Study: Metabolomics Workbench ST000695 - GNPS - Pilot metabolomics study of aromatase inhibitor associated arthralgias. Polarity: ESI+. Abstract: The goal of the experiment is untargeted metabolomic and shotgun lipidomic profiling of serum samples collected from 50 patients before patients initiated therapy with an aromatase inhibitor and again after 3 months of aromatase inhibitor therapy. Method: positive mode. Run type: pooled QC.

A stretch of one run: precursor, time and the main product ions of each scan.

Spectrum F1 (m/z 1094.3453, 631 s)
{"productMz": [116.9686,134.9821,195.0358,196.0389,237.0823,905.7802,998.7660,998.7950,1028.8342,1094.3375], "i": [38,12,759,31,114,13,19,19,35,1000]}

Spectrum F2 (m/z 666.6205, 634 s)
{"productMz": [147.1174,148.1213,161.1344,244.2155,367.3305,368.3375,369.3498,370.3543,371.3578,649.5783], "i": [20,16,23,17,16,30,402,1000,677,20]}

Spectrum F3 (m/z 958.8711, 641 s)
{"productMz": [100.1125,265.2570,577.5287,601.5146,603.5299,604.5309,605.5466,629.5489,941.7942,958.8717], "i": [82,19,18,142,180,22,134,72,17,1000]}

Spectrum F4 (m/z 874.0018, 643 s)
{"productMz": [573.4840,574.4855,574.5891,575.4990,576.5054,578.5264,599.5008,600.5034,602.5178,856.7435], "i": [207,400,562,540,1000,158,257,690,235,566]}

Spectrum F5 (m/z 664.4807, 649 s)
{"productMz": [369.3524,440.2048,495.2528,496.2851,552.3351,629.3929,647.5385,664.4860], "i": [1000,27,85,57,89,32,161,98]}

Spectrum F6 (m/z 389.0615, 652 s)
{"productMz": [116.9684,134.9789,152.9898,195.0360,329.0078,371.0550,389.0666], "i": [246,36,19,1000,14,176,56]}

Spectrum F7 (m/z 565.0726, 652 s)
{"productMz": [116.9690,195.0353,237.0806,268.9510,295.0053,310.9995,329.0061,353.0441,371.0531], "i": [24,229,10,28,14,46,149,17,1000]}

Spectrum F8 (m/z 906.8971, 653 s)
{"productMz": [577.5168,578.5195,579.5216,603.5326,604.5363,605.5416,606.5510,607.5552,632.5650,633.5757], "i": [229,68,73,173,593,829,866,1000,81,251]}

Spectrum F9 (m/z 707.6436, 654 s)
{"productMz": [59.0630,161.1320,175.1479,184.0681,302.2959,369.3479,383.3661,384.3685,398.3749,707.6409], "i": [353,76,11,22,166,61,455,611,48,1000]}

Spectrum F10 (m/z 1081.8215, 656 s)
{"productMz": [116.9624,116.9691,184.0743,195.0347,369.3411,370.3582,371.3768,1081.8258], "i": [12,31,41,771,21,56,28,1000]}

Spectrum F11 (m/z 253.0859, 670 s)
{"productMz": [59.0634,88.9381,114.9531,116.9684,134.9784,152.9881,193.0048,195.0358,253.0889], "i": [395,18,22,571,51,25,10,1000,127]}

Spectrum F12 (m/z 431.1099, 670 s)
{"productMz": [116.9684,134.9780,152.9889,195.0355,237.0826,431.1078], "i": [132,25,11,600,1000,86]}

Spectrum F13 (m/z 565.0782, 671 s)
{"productMz": [116.9672,195.0352,268.9469,295.0033,310.9943,329.0057,353.0379,371.0529,565.0807], "i": [20,188,23,13,47,140,28,1000,107]}

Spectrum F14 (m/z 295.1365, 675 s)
{"productMz": [59.0642,116.9680,134.9784,152.9895,195.0361,196.0424,222.1226,237.0829,295.1372], "i": [15,434,48,15,793,12,10,1000,31]}

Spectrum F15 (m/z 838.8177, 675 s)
{"productMz": [537.5207,551.4983,565.5508,579.5320,593.5840,761.5039,773.5348,779.6047,821.7761,838.8092], "i": [190,121,1000,106,61,48,64,42,95,549]}

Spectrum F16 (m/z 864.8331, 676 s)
{"productMz": [563.5364,565.5505,577.5140,579.5316,591.5667,593.5869,605.5539,806.5625,847.8044,864.8297], "i": [248,839,172,50,1000,68,41,43,187,888]}

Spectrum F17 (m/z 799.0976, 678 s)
{"productMz": [217.0167,393.0316,411.0428,587.0585,603.0958,605.0689,781.0583,781.0858,799.0992], "i": [480,44,1000,54,13,532,15,30,306]}

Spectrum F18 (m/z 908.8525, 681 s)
{"productMz": [495.4377,509.4624,523.4707,551.5005,579.5331,607.5629,635.5945,649.6125,663.6243,908.8541], "i": [14,10,47,66,60,390,214,20,71,1000]}

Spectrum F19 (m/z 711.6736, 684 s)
{"productMz": [59.0618,195.0412,411.0472,651.2994,670.2289,676.4368,693.6558,694.4265,694.4581,711.6760], "i": [223,79,236,58,59,273,120,60,150,1000]}

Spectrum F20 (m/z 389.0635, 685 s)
{"productMz": [116.9681,134.9785,152.9884,195.0357,329.0041,371.0516,389.0633], "i": [238,35,17,1000,14,198,67]}

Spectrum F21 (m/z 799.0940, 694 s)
{"productMz": [217.0172,393.0371,411.0446,587.0587,605.0710,781.0775,799.0988], "i": [504,24,1000,42,312,14,186]}

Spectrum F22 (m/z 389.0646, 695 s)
{"productMz": [116.9684,134.9784,152.9890,195.0359,329.0074,371.0533,389.0646], "i": [242,36,18,1000,14,193,68]}

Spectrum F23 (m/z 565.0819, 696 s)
{"productMz": [116.9681,195.0353,268.9467,294.9987,310.9959,329.0060,353.0416,371.0528,565.0757], "i": [28,237,23,13,48,130,29,1000,86]}

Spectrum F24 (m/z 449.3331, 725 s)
{"productMz": [59.0632,116.9677,195.0365,196.0424,239.0022,253.0931,254.0933,254.9788,369.2987,414.3037], "i": [1000,144,458,121,123,103,80,98,69,59]}

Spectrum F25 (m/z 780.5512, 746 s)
{"productMz": [146.9807,184.0726,507.4377,521.4532,575.5031,597.4823,721.4731,745.6181,763.6177,780.5460], "i": [11,29,15,12,33,102,134,43,10,1000]}

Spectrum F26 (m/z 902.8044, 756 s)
{"productMz": [601.5134,602.5085,602.5389,603.5330,604.5386,605.5386,629.5402,885.7631,885.7925,902.8090], "i": [86,6,9,491,22,106,9,19,22,1000]}

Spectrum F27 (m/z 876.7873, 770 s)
{"productMz": [575.4969,576.5012,577.5154,578.5162,579.5291,602.5213,603.5316,605.5444,859.7705,876.7947], "i": [23,28,481,21,32,18,303,8,18,1000]}

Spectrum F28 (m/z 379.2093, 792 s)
{"productMz": [76.0413,215.1787,217.0176,233.1906,251.1998,280.2282,308.2218,326.2324,344.2416,362.2524], "i": [52,66,473,116,282,72,249,990,240,1000]}

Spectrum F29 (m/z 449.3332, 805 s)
{"productMz": [59.0628,173.0776,195.0341,217.0226,239.0019,254.9736,255.1012,255.1930,368.3312,388.9626], "i": [1000,58,357,71,82,141,70,56,51,139]}

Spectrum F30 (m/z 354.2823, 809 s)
{"productMz": [59.0518,87.0456,103.0758,175.1333,294.0164,312.9730,319.2225,319.2567,337.2226,354.2820], "i": [122,72,239,241,76,185,76,135,493,1000]}
